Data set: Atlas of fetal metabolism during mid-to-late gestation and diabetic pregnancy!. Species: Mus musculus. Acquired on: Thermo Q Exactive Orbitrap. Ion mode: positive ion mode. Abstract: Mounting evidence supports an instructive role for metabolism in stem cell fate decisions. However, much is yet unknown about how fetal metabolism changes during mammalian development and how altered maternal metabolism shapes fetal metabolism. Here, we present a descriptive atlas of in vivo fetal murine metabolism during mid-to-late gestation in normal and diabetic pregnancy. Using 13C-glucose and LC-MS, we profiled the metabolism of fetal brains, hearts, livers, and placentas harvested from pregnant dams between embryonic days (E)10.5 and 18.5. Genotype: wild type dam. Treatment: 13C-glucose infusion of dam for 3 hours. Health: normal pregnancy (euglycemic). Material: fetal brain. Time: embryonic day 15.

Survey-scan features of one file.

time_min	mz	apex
2.80	269.160	2.1e4
2.80	173.080	2.1e4
2.80	144.927	1.1e4
2.86	189.123	6.3e4
2.86	115.050	2.7e4
2.86	487.295	2.0e4
2.86	509.277	1.7e4
2.86	251.053	1.7e4
2.86	151.086	1.3e4
2.91	232.166	2.0e4
2.96	150.054	7.3e4
2.96	297.143	3.6e4
2.96	219.018	2.1e4
2.96	118.122	1.8e4
2.96	180.044	1.5e4
2.96	308.084	1.4e4
2.96	110.071	1.2e4
2.96	311.312	1.2e4
3.01	286.102	1.5e5
3.01	219.133	8.4e4
3.01	282.331	6.8e4
3.01	169.060	6.4e4
3.01	164.037	3.7e4
3.01	260.159	3.2e4
3.01	462.149	2.6e4
3.01	212.071	2.3e4
3.01	85.028	1.8e4
3.01	129.066	1.4e4
3.01	283.265	1.4e4
3.01	468.190	1.3e4
3.06	240.101	1.1e5
3.06	217.118	7.1e4
3.06	212.176	5.7e4
3.06	282.294	5.6e4
3.06	154.060	5.1e4
3.06	178.053	4.9e4
3.06	148.133	3.6e4
3.06	220.093	3.1e4
3.06	232.117	3.0e4
3.06	164.091	2.6e4
3.06	229.081	2.6e4
3.06	279.133	2.2e4
3.06	266.138	1.8e4
3.06	232.247	1.5e4
3.06	113.071	1.3e4
3.12	283.102	2.1e5
3.12	151.061	1.4e5
3.12	312.129	1.1e5
3.12	206.080	9.5e4
3.12	309.325	8.1e4
3.12	276.195	4.6e4
3.12	282.221	3.2e4
3.12	254.101	2.9e4
3.12	223.107	2.6e4
3.12	206.047	2.4e4
3.12	232.142	2.3e4
3.12	232.144	2.0e4
3.12	180.087	1.6e4
3.12	81.045	1.6e4
3.12	262.143	1.3e4
3.17	453.186	1.3e5
3.17	220.203	1.2e5
3.17	165.086	7.9e4
3.17	224.091	3.9e4
3.17	170.081	2.7e4
3.17	377.144	2.7e4
3.17	323.094	2.6e4
3.17	232.193	2.3e4
3.17	305.084	2.1e4
3.17	316.149	1.9e4
3.17	236.112	1.9e4
3.22	221.115	6.8e4
3.22	220.073	4.2e4
3.22	220.100	2.9e4
3.22	227.102	2.1e4
3.22	274.164	1.6e4
3.22	480.230	1.5e4
3.22	238.179	1.3e4
3.28	220.108	1.5e5
3.28	264.081	4.1e4
3.28	245.117	3.1e4
3.33	461.208	1.7e5
3.33	220.078	7.6e4
3.33	281.294	6.1e4
3.33	217.081	6.1e4
3.33	154.990	4.4e4
3.33	150.112	3.0e4
3.33	134.060	1.9e4
3.33	151.086	1.3e4
3.38	220.154	1.8e5
3.38	258.073	1.6e5
3.38	220.128	1.1e5
3.38	113.034	4.2e4
3.38	390.222	4.0e4
3.38	203.102	3.1e4
3.38	220.135	2.7e4
3.38	220.096	2.3e4
3.38	434.037	2.1e4
3.38	118.068	1.2e4
3.38	277.094	1.0e4
